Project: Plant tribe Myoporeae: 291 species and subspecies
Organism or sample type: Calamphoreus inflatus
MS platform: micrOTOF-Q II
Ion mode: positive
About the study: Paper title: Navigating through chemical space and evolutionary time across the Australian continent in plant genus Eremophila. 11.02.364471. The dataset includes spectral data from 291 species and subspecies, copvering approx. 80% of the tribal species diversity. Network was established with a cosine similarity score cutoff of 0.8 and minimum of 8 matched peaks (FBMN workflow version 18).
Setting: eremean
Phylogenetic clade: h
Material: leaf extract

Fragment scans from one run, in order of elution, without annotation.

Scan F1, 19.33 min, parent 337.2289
319.225   100, 123.044   60, 320.228   22, 161.061   21, 149.062   21, 163.073   18, 175.079   12, 83.083   12, 165.052   11, 189.092   10
151.038   10, 337.233   8, 301.214   8, 167.030   6, 137.060   6, 124.049   5, 69.068   5, 107.049   5, 179.065   4

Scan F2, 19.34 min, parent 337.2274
319.223   100, 123.044   82, 161.060   27, 320.230   25, 149.059   22, 165.053   18, 175.074   17, 163.074   15, 189.096   10, 137.057   10
151.040   10, 291.230   9, 150.063   8, 83.085   8, 177.088   7, 167.032   7, 69.074   7, 121.067   6, 147.048   5, 176.078   5
301.217   5, 97.099   4

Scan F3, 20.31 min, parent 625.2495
415.255   100, 608.338   84, 607.250   70, 538.238   66, 395.293   57, 565.343   57, 566.236   56, 607.360   56, 187.154   53, 565.264   51

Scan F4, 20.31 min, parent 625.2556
625.263   100, 565.228   13, 538.235   10, 566.254   7, 607.274   6, 567.290   6, 567.239   6, 235.152   5, 533.612   5, 608.258   5
415.299   5, 581.291   5, 598.068   5

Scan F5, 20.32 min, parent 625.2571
625.263   100, 607.247   9, 538.246   5, 565.250   5, 137.129   5, 566.274   4

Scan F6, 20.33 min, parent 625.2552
625.261   100, 608.267   6, 539.260   6, 608.188   5, 566.227   4, 565.246   4, 566.282   4, 201.185   4

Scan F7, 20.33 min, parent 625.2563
625.263   100, 538.266   13, 539.274   9, 608.259   6, 523.260   5, 137.130   5, 538.390   5, 565.248   4, 552.697   4

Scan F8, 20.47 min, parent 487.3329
137.131   100, 165.126   51, 267.175   48, 147.116   24, 85.066   19, 95.087   16, 285.183   15, 81.068   14, 423.318   14, 287.198   14
183.137   13, 451.319   12, 107.087   11, 138.133   10, 268.172   10, 268.228   9, 109.100   9, 469.317   8, 201.118   8, 203.175   8
339.272   8, 319.249   8

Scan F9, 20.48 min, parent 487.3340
137.132   100, 85.064   35, 267.172   35, 81.069   30, 165.126   28, 451.311   24, 423.321   22, 285.186   21, 147.117   21, 287.203   15
268.180   12, 433.312   12, 441.334   11, 319.235   10, 405.349   9, 452.342   9, 191.181   9, 239.175   9, 251.178   9, 166.139   8
121.102   8, 138.133   8

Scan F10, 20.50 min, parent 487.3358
137.131   100, 267.175   47, 85.063   35, 165.128   34, 81.070   23, 147.118   18, 423.327   17, 109.101   17, 405.307   17, 319.237   17
451.322   16, 95.086   14, 285.179   14, 469.317   13, 263.165   11, 107.086   10, 183.135   10, 321.253   9, 138.137   9, 287.197   9
367.266   9, 177.081   8

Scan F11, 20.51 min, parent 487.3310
137.133   100, 267.172   82, 165.128   55, 85.063   43, 81.069   32, 285.182   31, 95.085   22, 319.233   21, 423.324   21, 138.136   17
267.231   16, 339.264   16, 183.137   14, 405.311   14, 469.339   13, 107.094   13, 321.241   12, 451.311   12, 433.313   12, 287.226   12
203.179   12, 109.100   12

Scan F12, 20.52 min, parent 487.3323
137.132   100, 267.173   53, 85.063   44, 165.127   39, 81.069   35, 423.326   29, 183.137   26, 405.315   24, 147.116   21, 138.136   18
263.163   17, 95.083   16, 319.234   15, 239.180   14, 285.183   14, 451.322   14, 287.197   14, 201.159   12, 109.099   12, 303.195   12
433.319   12, 470.349   11

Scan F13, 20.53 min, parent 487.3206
137.131   100, 267.170   43, 165.128   32, 85.064   26, 287.195   19, 109.099   17, 285.183   15, 268.168   15, 423.330   14, 147.116   14
319.239   14, 81.071   13, 203.178   13, 201.169   12, 263.155   11, 95.088   11, 149.127   10, 138.144   10, 243.144   10, 451.325   10
183.133   9, 469.332   9

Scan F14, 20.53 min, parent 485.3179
137.131   100, 165.124   36, 85.064   29, 267.172   26, 201.164   20, 313.175   18, 81.069   17, 423.319   16, 147.116   15, 203.178   14
227.176   13, 451.333   12, 285.184   12, 405.329   12, 239.184   11, 319.240   11, 469.320   10, 424.332   10, 229.075   9, 202.165   9
251.165   9, 135.112   8

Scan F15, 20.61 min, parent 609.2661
609.268   100, 595.791   13, 591.256   12, 592.276   8, 592.352   7, 531.249   4, 572.437   4

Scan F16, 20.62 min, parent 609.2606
609.268   100, 591.264   12, 592.283   7, 591.359   4, 546.369   3, 549.235   3

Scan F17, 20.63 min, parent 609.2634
609.269   100, 591.255   12, 592.262   9, 531.247   3, 559.231   2, 592.415   2, 231.165   2, 186.161   2, 509.213   2

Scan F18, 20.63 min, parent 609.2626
609.269   100, 591.253   11, 592.245   4, 531.276   3, 531.230   3, 346.249   2, 503.331   1, 550.329   1

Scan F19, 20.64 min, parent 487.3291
137.132   100, 267.174   40, 85.064   39, 165.126   38, 81.071   21, 285.186   21, 423.324   17, 451.316   13, 287.203   11, 109.101   11
319.240   10, 405.316   10, 321.259   10, 147.116   10, 349.245   10, 183.140   9, 339.272   9, 268.170   8, 452.311   8, 95.083   8
241.188   8, 109.119   8

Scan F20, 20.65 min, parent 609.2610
609.269   100, 591.255   13, 592.256   6, 591.392   2, 531.238   2, 559.225   1, 560.224   1, 549.249   1, 249.171   1, 440.036   1
559.471   1, 516.264   1, 594.295   1, 577.242   1, 167.065   1, 550.266   1, 125.066   1, 345.254   1, 514.725   1, 541.215   1
515.245   1, 247.126   1

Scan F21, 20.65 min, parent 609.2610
609.269   100, 591.255   12, 592.261   5, 532.234   1, 531.218   1, 593.262   1, 577.250   1, 559.207   1, 591.438   1, 548.240   1
549.264   1, 346.244   1, 591.541   1

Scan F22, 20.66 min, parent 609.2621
609.268   100, 591.256   10, 592.253   4, 531.234   2, 559.238   2, 593.268   1, 577.250   1, 549.250   1, 560.270   1, 531.324   1
550.265   1

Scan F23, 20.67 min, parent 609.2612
609.267   100, 591.258   11, 592.259   4, 531.235   1, 559.227   1, 593.264   1, 549.241   1, 550.269   1, 532.237   1, 577.257   1

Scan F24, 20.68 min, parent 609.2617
609.267   100, 591.261   13, 592.264   4, 531.246   2, 559.233   1, 549.290   1, 550.269   1, 560.224   1, 593.264   1

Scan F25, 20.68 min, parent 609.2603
591.257   100, 592.263   43, 531.238   10, 531.271   10, 559.231   8, 593.256   8, 560.243   7, 532.244   6, 577.234   5

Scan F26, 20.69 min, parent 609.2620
609.268   100, 591.256   10, 592.258   4, 531.237   2, 559.232   1, 593.259   1, 532.240   1, 550.246   1, 559.305   1, 577.232   1
593.332   1

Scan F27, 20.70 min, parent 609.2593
591.255   100, 592.256   48, 559.229   14, 531.230   13, 532.232   11, 593.256   10, 550.249   7, 559.306   6, 560.272   5

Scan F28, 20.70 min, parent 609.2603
609.267   100, 591.262   15, 592.258   4, 559.227   2, 593.262   1, 550.260   1, 531.228   1, 532.260   1, 512.878   1, 578.257   1
546.457   1, 577.245   1, 515.249   1, 525.394   1

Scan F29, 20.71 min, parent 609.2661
609.269   100, 591.256   13, 592.255   6, 593.253   2, 531.231   1, 591.409   1, 560.241   1, 550.255   1, 559.227   1, 515.237   1
476.229   1, 515.163   1, 559.369   1, 589.972   1, 533.228   1, 577.212   1

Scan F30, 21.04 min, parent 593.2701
593.275   100, 591.263   19, 319.239   4, 313.207   4

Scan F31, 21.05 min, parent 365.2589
347.255   100, 123.044   31, 348.260   27, 149.061   20, 161.059   9, 175.075   9, 163.073   8, 189.095   7, 137.059   6, 329.256   6
319.296   5, 177.090   5, 124.046   4, 176.078   4, 320.279   3, 167.035   3, 179.074   3

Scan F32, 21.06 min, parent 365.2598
347.255   100, 123.044   35, 348.259   23, 175.077   14, 149.058   13, 365.264   11, 161.061   10, 165.055   8, 163.076   6, 329.240   6
189.093   6, 137.061   5, 319.271   5, 124.052   4, 167.030   4, 151.040   4, 349.251   4, 179.062   3

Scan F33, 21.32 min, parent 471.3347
137.133   100, 165.123   28, 81.068   26, 203.177   25, 147.118   25, 85.066   25, 121.097   18, 95.083   16, 107.087   16, 183.138   15
123.114   14, 435.304   14, 249.146   13, 297.183   12, 109.102   11, 93.070   11, 335.238   10, 197.137   10, 204.182   10, 228.186   9
215.147   9, 271.205   9

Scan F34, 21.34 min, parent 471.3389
137.132   100, 81.070   31, 147.116   31, 85.065   29, 95.085   28, 203.179   28, 165.128   24, 109.100   17, 123.116   15, 435.319   15
183.138   13, 121.104   13, 227.175   11, 119.084   11, 138.134   11, 147.078   11, 107.088   11, 297.185   10, 135.115   10, 231.170   9
249.152   9, 110.103   9

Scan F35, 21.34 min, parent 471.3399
137.132   100, 203.178   39, 81.069   38, 147.117   38, 109.101   36, 165.127   34, 85.064   32, 95.085   28, 107.084   24, 435.314   22
119.087   17, 123.118   17, 105.068   14, 297.178   13, 249.146   12, 121.102   12, 149.134   12, 325.249   10, 133.101   10, 183.132   9
279.171   9, 335.231   9

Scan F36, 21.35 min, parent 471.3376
137.131   100, 147.115   42, 203.178   38, 81.069   27, 165.124   25, 85.064   22, 249.145   19, 435.317   17, 95.086   17, 109.101   15
119.086   12, 297.180   12, 107.087   11, 121.100   10, 105.069   10, 183.136   10, 161.134   10, 149.131   9, 133.098   9, 251.161   9
123.117   9, 138.133   9

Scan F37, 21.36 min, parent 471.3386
137.131   100, 81.070   44, 85.065   39, 203.179   35, 147.115   28, 95.084   27, 165.128   24, 109.100   21, 107.084   18, 435.325   17
161.133   14, 183.132   13, 297.176   12, 149.129   11, 105.069   11, 149.061   10, 135.115   10, 453.329   9, 231.133   9, 227.175   9
471.345   9, 119.082   9

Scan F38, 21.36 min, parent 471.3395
137.131   100, 147.117   40, 203.178   36, 85.064   31, 165.123   24, 81.070   24, 95.084   23, 435.325   19, 109.101   18, 161.131   16
297.186   15, 121.099   15, 107.084   12, 138.139   12, 105.072   11, 471.346   11, 249.147   11, 145.099   9, 149.130   9, 187.151   9
149.059   9, 183.138   8

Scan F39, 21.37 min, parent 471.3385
137.132   100, 147.116   52, 203.179   48, 81.069   45, 85.065   45, 165.127   30, 95.085   29, 109.100   27, 121.099   24, 435.312   18
249.146   17, 119.087   15, 123.114   14, 161.129   13, 107.087   12, 227.178   12, 183.140   12, 453.335   12, 204.183   11, 133.100   10
297.183   10, 145.101   10

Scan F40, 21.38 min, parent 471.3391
137.132   100, 147.117   40, 203.177   36, 81.069   32, 85.066   28, 165.124   25, 109.100   19, 95.087   18, 435.322   16, 107.086   13
123.118   11, 138.134   11, 119.082   10, 297.176   10, 183.136   10, 269.179   10, 249.144   10, 161.132   10, 149.057   10, 159.114   9
231.138   9, 93.071   9

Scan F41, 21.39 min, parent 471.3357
137.132   100, 147.116   31, 81.069   31, 203.179   29, 85.064   28, 109.099   22, 95.084   21, 165.124   21, 249.151   14, 133.104   14
135.116   13, 123.113   13, 183.133   12, 435.326   12, 453.332   11, 107.084   11, 119.085   10, 138.134   10, 105.071   10, 121.100   9
297.184   9, 227.182   8

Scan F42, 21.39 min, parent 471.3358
137.133   100, 147.116   63, 203.178   54, 81.069   47, 165.127   35, 109.098   32, 85.064   30, 435.320   26, 161.129   23, 95.088   19
149.055   17, 105.066   17, 107.086   16, 227.173   16, 249.152   15, 119.087   14, 149.132   13, 175.074   13, 148.121   12, 271.201   12
165.090   12, 335.250   12

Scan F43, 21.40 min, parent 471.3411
137.133   100, 85.065   35, 147.116   35, 81.068   31, 203.180   31, 95.085   30, 165.127   30, 109.102   27, 107.084   20, 435.328   16
149.060   15, 249.150   15, 135.113   14, 121.101   13, 149.131   13, 231.134   12, 123.117   11, 148.120   9, 138.133   9, 147.076   9
159.117   9, 133.100   8

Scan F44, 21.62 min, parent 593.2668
593.271   100, 533.253   6, 534.256   4, 97.064   2, 444.832   2, 414.373   2

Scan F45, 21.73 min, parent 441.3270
137.134   100, 81.069   24, 95.083   23, 165.127   22, 85.063   20, 215.177   17, 221.150   17, 147.114   16, 109.098   13, 203.173   12
119.081   10, 121.097   10, 123.090   10, 161.143   9, 175.139   8, 135.116   7, 199.138   7, 145.099   6, 185.125   6, 265.194   6
145.138   6, 147.145   6

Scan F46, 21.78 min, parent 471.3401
137.130   100, 203.179   52, 165.123   40, 81.069   30, 435.317   26, 95.088   25, 123.115   21, 227.179   19, 229.196   19, 109.102   17
85.064   17, 138.133   17, 147.116   14, 193.080   13, 121.102   13, 107.082   12, 271.204   12, 249.154   11, 166.125   11, 183.138   11
279.176   10, 145.107   10

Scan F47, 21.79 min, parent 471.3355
137.132   100, 203.179   73, 81.069   41, 147.119   36, 165.129   31, 85.063   27, 227.178   24, 231.137   23, 271.200   22, 201.164   21
435.329   19, 109.099   17, 297.189   14, 133.099   14, 138.137   13, 229.196   12, 249.152   12, 189.162   11, 204.183   11, 107.089   10
95.088   10, 351.287   10

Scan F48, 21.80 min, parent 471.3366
137.133   100, 203.177   97, 165.129   45, 147.116   40, 435.320   38, 81.070   32, 229.200   30, 85.064   29, 109.099   28, 107.084   25
138.134   23, 204.182   22, 227.181   20, 249.155   19, 189.162   19, 297.183   19, 95.086   17, 231.136   16, 436.333   16, 149.131   15
453.323   14, 253.192   13

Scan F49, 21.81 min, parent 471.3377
137.132   100, 203.179   64, 147.116   47, 165.124   36, 249.145   34, 81.069   32, 85.065   32, 229.192   28, 95.084   28, 435.322   27
227.175   19, 133.100   18, 138.136   18, 109.102   15, 183.138   15, 297.200   14, 231.134   14, 351.268   14, 204.186   13, 119.084   12
189.166   12, 93.071   12

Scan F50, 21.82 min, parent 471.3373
137.132   100, 203.178   60, 147.117   34, 229.190   30, 81.070   26, 85.064   26, 165.126   25, 435.329   24, 95.085   23, 189.164   18
231.135   18, 204.182   18, 249.149   17, 297.182   16, 123.117   16, 227.180   16, 109.101   15, 453.338   14, 138.134   14, 271.205   13
133.100   13, 436.324   11

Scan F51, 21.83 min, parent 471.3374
137.131   100, 203.183   53, 147.115   36, 435.319   30, 81.069   28, 165.127   27, 85.064   23, 229.191   23, 249.148   22, 95.086   19
227.178   18, 204.182   17, 231.132   15, 105.071   11, 297.189   11, 436.329   10, 149.131   10, 109.103   9, 454.335   9, 119.084   9
138.134   9, 161.137   9

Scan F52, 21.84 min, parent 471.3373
137.132   100, 203.179   80, 147.115   43, 229.194   33, 81.068   30, 85.063   29, 165.125   29, 227.179   26, 435.331   24, 95.086   22
249.151   17, 183.137   17, 204.180   16, 297.183   16, 201.162   14, 109.104   14, 107.084   13, 453.368   12, 133.100   12, 189.166   11
119.085   11, 230.193   11

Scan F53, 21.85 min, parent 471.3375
137.132   100, 203.179   64, 147.118   27, 81.068   27, 85.064   25, 165.126   25, 435.323   24, 95.084   19, 229.196   17, 297.186   16
109.099   16, 249.151   14, 204.182   13, 189.165   13, 227.180   12, 436.326   12, 271.207   11, 183.142   10, 453.339   9, 107.085   9
138.135   8, 231.151   8

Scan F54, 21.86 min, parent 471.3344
137.131   100, 203.179   71, 165.125   45, 81.067   43, 147.116   39, 85.066   34, 229.194   34, 435.324   31, 95.086   28, 227.178   25
249.147   21, 109.102   17, 138.134   16, 297.188   15, 271.205   13, 119.083   13, 183.137   13, 69.068   11, 105.066   11, 107.085   11
123.117   11, 189.162   10

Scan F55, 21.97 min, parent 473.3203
231.174   100, 137.133   68, 203.177   23, 232.179   18, 81.069   16, 95.084   14, 165.129   14, 109.103   12, 147.116   12, 251.119   11
121.099   11, 147.076   11, 233.117   11, 435.341   9, 85.065   9, 138.135   8, 204.179   7, 135.169   7, 205.197   7, 105.081   6
249.151   6, 145.102   6

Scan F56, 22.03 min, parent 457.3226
137.130   100, 95.082   47, 81.067   39, 165.129   33, 235.131   32, 147.118   26, 203.176   24, 151.075   20, 109.099   20, 355.256   18
283.170   16, 85.066   15, 135.113   15, 193.086   14, 231.179   13, 149.128   13, 161.130   13, 301.181   12, 201.121   12, 179.139   12
439.304   11, 69.067   11

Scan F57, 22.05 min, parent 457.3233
137.133   100, 81.068   39, 235.135   37, 165.129   33, 95.085   31, 85.064   25, 275.191   23, 147.116   22, 203.179   21, 231.174   20
109.099   19, 123.116   18, 355.257   17, 161.132   16, 119.083   15, 107.088   15, 213.162   15, 163.150   14, 207.140   14, 149.132   14
283.169   14, 151.078   13

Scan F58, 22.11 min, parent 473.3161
231.173   100, 137.132   78, 232.174   35, 203.181   28, 165.126   19, 147.084   18, 147.118   17, 251.123   13, 353.240   13, 166.125   12
233.114   11, 81.070   10, 109.100   9, 204.184   9, 273.185   9, 95.085   7, 183.132   7, 107.083   7, 455.354   7, 138.137   7
274.202   6, 457.226   6

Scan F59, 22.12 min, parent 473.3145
231.171   100, 137.131   55, 165.125   26, 232.177   21, 203.175   21, 147.114   16, 233.116   16, 81.070   13, 251.126   13, 147.078   13
205.192   10, 353.243   10, 95.085   10, 204.177   9, 138.134   9, 109.103   8, 354.248   7, 105.068   7, 299.141   7, 273.185   6
85.062   6, 273.227   6

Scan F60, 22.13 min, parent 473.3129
231.172   100, 137.131   62, 203.174   31, 81.070   25, 251.129   17, 147.117   16, 165.127   15, 232.180   14, 353.247   13, 299.159   13
233.110   11, 204.184   9, 183.138   9, 105.070   8, 85.064   8, 147.084   8, 149.151   7, 109.059   7, 205.193   7, 95.085   7
166.127   7, 298.201   7
